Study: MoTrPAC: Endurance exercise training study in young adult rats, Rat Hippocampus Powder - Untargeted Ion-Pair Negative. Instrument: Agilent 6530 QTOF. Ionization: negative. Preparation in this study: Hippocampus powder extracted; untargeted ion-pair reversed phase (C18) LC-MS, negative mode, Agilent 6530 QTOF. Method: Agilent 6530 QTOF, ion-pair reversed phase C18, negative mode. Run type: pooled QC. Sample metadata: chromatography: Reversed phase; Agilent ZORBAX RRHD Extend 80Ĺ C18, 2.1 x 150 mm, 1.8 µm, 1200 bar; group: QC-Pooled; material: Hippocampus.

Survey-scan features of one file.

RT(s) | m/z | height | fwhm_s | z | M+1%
511 | 888.632 | 3.8e3 | 10 | - | -
511 | 1096.102 | 3.7e3 | 12 | 1 | 52
511 | 1070.151 | 3.6e3 | 10 | - | -
511 | 794.060 | 3.0e3 | 14 | - | -
511 | 666.101 | 3.0e3 | 11 | - | -
511 | 368.037 | 2.9e3 | 13 | - | -
511 | 1013.162 | 2.9e3 | 11 | 1 | 31
511 | 749.038 | 1.9e3 | 6 | - | -
511 | 63.295 | 1.8e3 | 8 | - | -
511 | 65.234 | 1.5e3 | 9 | - | -
511 | 64.746 | 1.2e3 | 8 | - | -
512 | 576.075 | 3.6e3 | 10 | - | -
512 | 60.038 | 3.5e3 | 6 | - | -
512 | 124.245 | 3.5e3 | 6 | - | -
512 | 59.854 | 2.5e3 | 6 | - | -
512 | 61.222 | 2.4e3 | 7 | - | -
512 | 310.926 | 2.1e3 | 7 | - | -
512 | 89.650 | 2.0e3 | 6 | - | -
512 | 91.795 | 2.0e3 | 6 | - | -
512 | 61.539 | 1.8e3 | 8 | - | -
512 | 80.684 | 1.8e3 | 4 | - | -
512 | 89.837 | 1.7e3 | 6 | - | -
512 | 102.110 | 1.7e3 | 5 | - | -
512 | 100.810 | 1.6e3 | 5 | - | -
512 | 62.015 | 1.6e3 | 8 | - | -
512 | 125.730 | 1.6e3 | 6 | - | -
512 | 80.450 | 1.5e3 | 6 | - | -
512 | 102.239 | 1.5e3 | 6 | - | -
512 | 79.150 | 1.5e3 | 5 | - | -
512 | 91.887 | 1.4e3 | 8 | - | -
512 | 62.975 | 1.4e3 | 8 | - | -
512 | 81.811 | 1.4e3 | 6 | - | -
512 | 905.126 | 1.3e3 | 9 | - | -
512 | 674.150 | 1.2e3 | 5 | - | -
512 | 63.346 | 1.2e3 | 7 | - | -
512 | 62.494 | 1.1e3 | 5 | - | -
512 | 1017.154 | 1.1e3 | 12 | - | -
513 | 59.881 | 3.7e3 | 6 | - | -
513 | 361.074 | 3.7e3 | 8 | - | -
513 | 59.802 | 3.5e3 | 7 | - | -
513 | 60.117 | 3.3e3 | 6 | - | -
513 | 61.617 | 3.2e3 | 7 | - | -
513 | 61.063 | 3.0e3 | 8 | - | -
513 | 80.566 | 2.5e3 | 5 | - | -
513 | 61.776 | 2.4e3 | 7 | - | -
513 | 61.168 | 2.3e3 | 6 | - | -
513 | 61.856 | 2.3e3 | 6 | - | -
513 | 79.329 | 2.3e3 | 4 | - | -
513 | 60.748 | 2.2e3 | 6 | - | -
513 | 79.209 | 2.2e3 | 6 | - | -
513 | 62.334 | 2.1e3 | 6 | - | -
513 | 80.507 | 2.1e3 | 7 | - | -
513 | 100.679 | 2.0e3 | 5 | - | -
513 | 61.012 | 1.7e3 | 5 | - | -
513 | 89.745 | 1.7e3 | 5 | - | -
513 | 79.385 | 1.6e3 | 6 | - | -
513 | 327.087 | 1.6e3 | 4 | - | -
513 | 90.767 | 1.5e3 | 5 | - | -
513 | 100.742 | 1.5e3 | 6 | - | -
513 | 61.963 | 1.3e3 | 5 | - | -
513 | 125.517 | 1.3e3 | 4 | - | -
513 | 79.440 | 1.2e3 | 4 | - | -
513 | 126.579 | 1.1e3 | 5 | - | -
513 | 62.386 | 1.1e3 | 6 | - | -
514 | 60.011 | 3.1e3 | 6 | - | -
514 | 889.134 | 3.1e3 | 10 | - | -
514 | 61.115 | 3.1e3 | 7 | - | -
514 | 61.697 | 2.7e3 | 8 | - | -
514 | 79.268 | 2.5e3 | 4 | - | -
514 | 78.961 | 2.5e3 | 10 | - | -
514 | 443.986 | 1.9e3 | 10 | - | -
514 | 62.174 | 1.7e3 | 6 | - | -
514 | 102.174 | 1.7e3 | 6 | - | -
514 | 688.500 | 1.7e3 | 8 | - | -
514 | 96.970 | 1.6e3 | 8 | - | -
514 | 410.057 | 1.6e3 | 13 | - | -
514 | 100.874 | 1.5e3 | 5 | - | -
514 | 81.871 | 1.4e3 | 7 | - | -
514 | 125.873 | 1.4e3 | 5 | - | -
514 | 90.814 | 1.4e3 | 8 | - | -
514 | 91.700 | 1.3e3 | 7 | - | -
514 | 102.305 | 1.3e3 | 6 | - | -
514 | 60.907 | 1.3e3 | 7 | - | -
514 | 889.635 | 1.2e3 | 11 | - | -
514 | 76.174 | 1.0e3 | 6 | - | -
515 | 1070.650 | 3.1e3 | 10 | - | -
515 | 793.046 | 2.8e3 | 12 | - | -
515 | 63.455 | 2.7e3 | 8 | - | -
515 | 885.624 | 2.6e3 | 9 | - | -
515 | 1063.666 | 2.3e3 | 6 | - | -
515 | 62.282 | 1.7e3 | 6 | - | -
515 | 63.134 | 1.5e3 | 7 | - | -
515 | 93.769 | 1.4e3 | 7 | - | -
515 | 886.121 | 1.3e3 | 10 | - | -
515 | 52.927 | 1.2e3 | 7 | - | -
515 | 82.769 | 1.2e3 | 5 | - | -
515 | 83.250 | 1.2e3 | 6 | - | -
515 | 51.300 | 1.2e3 | 5 | - | -
515 | 52.854 | 1.1e3 | 8 | - | -
515 | 472.085 | 1.1e3 | 15 | - | -
515 | 63.506 | 1.1e3 | 6 | - | -
515 | 51.228 | 1.0e3 | 6 | - | -
516 | 1040.039 | 3.5e3 | 75 | - | -
516 | 899.623 | 3.3e3 | 11 | 2 | 59
516 | 1160.139 | 2.8e3 | 12 | 1 | 53
516 | 730.119 | 2.6e3 | 12 | - | -
516 | 581.115 | 2.3e3 | 7 | - | -
516 | 1081.639 | 2.1e3 | 6 | - | -
516 | 63.616 | 1.5e3 | 9 | - | -
516 | 1092.139 | 1.4e3 | 9 | - | -
516 | 590.089 | 1.4e3 | 9 | - | -
516 | 67.033 | 1.3e3 | 8 | - | -
516 | 63.534 | 1.1e3 | 7 | - | -
516 | 125.940 | 1.0e3 | 6 | - | -
516 | 445.032 | 1.0e3 | 10 | - | -
516 | 956.188 | 1.0e3 | 8 | - | -
517 | 504.045 | 4.4e3 | 13 | 1 | 26
517 | 813.073 | 4.2e3 | 14 | - | -
517 | 1084.648 | 3.0e3 | 5 | - | -
517 | 797.104 | 2.6e3 | 11 | - | -
517 | 461.996 | 2.2e3 | 14 | - | -
517 | 792.089 | 2.0e3 | 13 | - | -
517 | 1071.152 | 1.9e3 | 10 | - | -
517 | 1182.122 | 1.9e3 | 14 | - | -
517 | 795.062 | 1.7e3 | 12 | - | -
517 | 1118.082 | 1.7e3 | 14 | - | -
517 | 1087.150 | 1.4e3 | 14 | - | -
517 | 1140.104 | 1.4e3 | 11 | - | -
517 | 466.013 | 1.3e3 | 15 | - | -
517 | 822.060 | 1.3e3 | 8 | - | -
517 | 1162.092 | 1.2e3 | 6 | - | -
517 | 509.995 | 1.1e3 | 7 | - | -
517 | 820.998 | 1.1e3 | 12 | - | -
518 | 513.036 | 4.3e3 | 9 | - | -
518 | 526.028 | 3.8e3 | 14 | - | -
518 | 606.085 | 3.3e3 | 17 | 1 | 49
518 | 1163.104 | 3.1e3 | 8 | 1 | 53
518 | 1106.125 | 2.4e3 | 8 | 1 | 57
518 | 816.045 | 2.4e3 | 10 | 1 | 57
518 | 627.112 | 1.7e3 | 5 | - | -
518 | 507.020 | 1.5e3 | 15 | - | -
518 | 815.023 | 1.4e3 | 11 | - | -
518 | 464.973 | 1.2e3 | 8 | - | -
518 | 589.024 | 1.1e3 | 12 | - | -
518 | 1120.081 | 1.1e3 | 5 | - | -
519 | 516.010 | 4.4e3 | 10 | - | -
519 | 915.109 | 3.8e3 | 6 | 1 | 36
519 | 568.046 | 3.1e3 | 7 | - | -
519 | 532.044 | 3.1e3 | 12 | 1 | 32
519 | 819.085 | 2.3e3 | 15 | - | -
519 | 535.019 | 2.3e3 | 10 | - | -
519 | 1185.094 | 2.1e3 | 7 | 1 | 39
519 | 608.029 | 2.0e3 | 9 | - | -
519 | 1122.092 | 1.3e3 | 7 | - | -
520 | 885.055 | 3.9e3 | 8 | - | -
520 | 937.089 | 2.2e3 | 6 | - | -
520 | 1011.310 | 2.0e3 | 8 | 1 | 49
520 | 453.015 | 1.8e3 | 14 | - | -
520 | 835.057 | 1.7e3 | 13 | - | -
520 | 529.002 | 1.6e3 | 8 | - | -
520 | 984.997 | 1.4e3 | 7 | 1 | 86
520 | 1051.949 | 1.1e3 | 25 | - | -
521 | 611.005 | 1.7e3 | 5 | - | -
521 | 614.048 | 1.3e3 | 10 | - | -
521 | 1022.069 | 1.1e3 | 5 | - | -
522 | 970.033 | 1.5e3 | 9 | - | -
523 | 463.010 | 1.2e3 | 17 | - | -
523 | 886.050 | 1.2e3 | 7 | - | -
525 | 617.021 | 1.0e3 | 15 | - | -
526 | 600.989 | 1.2e3 | 18 | - | -
530 | 737.198 | 1.2e3 | 8 | 1 | 55
531 | 390.135 | 3.3e3 | 6 | 1 | 27
531 | 130.944 | 2.0e3 | 20 | - | -
531 | 412.116 | 1.3e3 | 5 | - | -
535 | 983.994 | 4.3e3 | 28 | - | -
538 | 602.091 | 2.4e3 | 6 | 1 | 31
538 | 632.103 | 1.8e3 | 6 | - | -
538 | 682.181 | 1.5e3 | 4 | - | -
538 | 580.140 | 1.3e3 | 11 | - | -
538 | 935.250 | 1.2e3 | 4 | - | -
539 | 1002.175 | 4.1e3 | 3 | - | -
539 | 328.046 | 2.3e3 | 4 | - | -
539 | 506.156 | 1.9e3 | 4 | - | -
539 | 444.145 | 1.4e3 | 10 | - | -
539 | 619.152 | 1.3e3 | 5 | - | -
540 | 962.182 | 3.6e3 | 4 | - | -
540 | 844.359 | 2.4e3 | 12 | 1 | 54
540 | 671.073 | 2.1e3 | 4 | - | -
540 | 871.174 | 1.5e3 | 7 | - | -
540 | 733.047 | 1.4e3 | 7 | - | -
540 | 731.103 | 1.4e3 | 3 | - | -
540 | 994.183 | 1.3e3 | 3 | - | -
540 | 556.145 | 1.2e3 | 9 | - | -
541 | 306.077 | 2.8e3 | 10 | - | -
541 | 569.175 | 1.3e3 | 9 | - | -
541 | 939.204 | 1.2e3 | 6 | - | -
542 | 712.072 | 2.3e3 | 12 | 1 | 65
543 | 1090.752 | 1.6e3 | 9 | 1 | 99
543 | 63.163 | 1.3e3 | 5 | - | -
543 | 966.000 | 1.1e3 | 14 | - | -
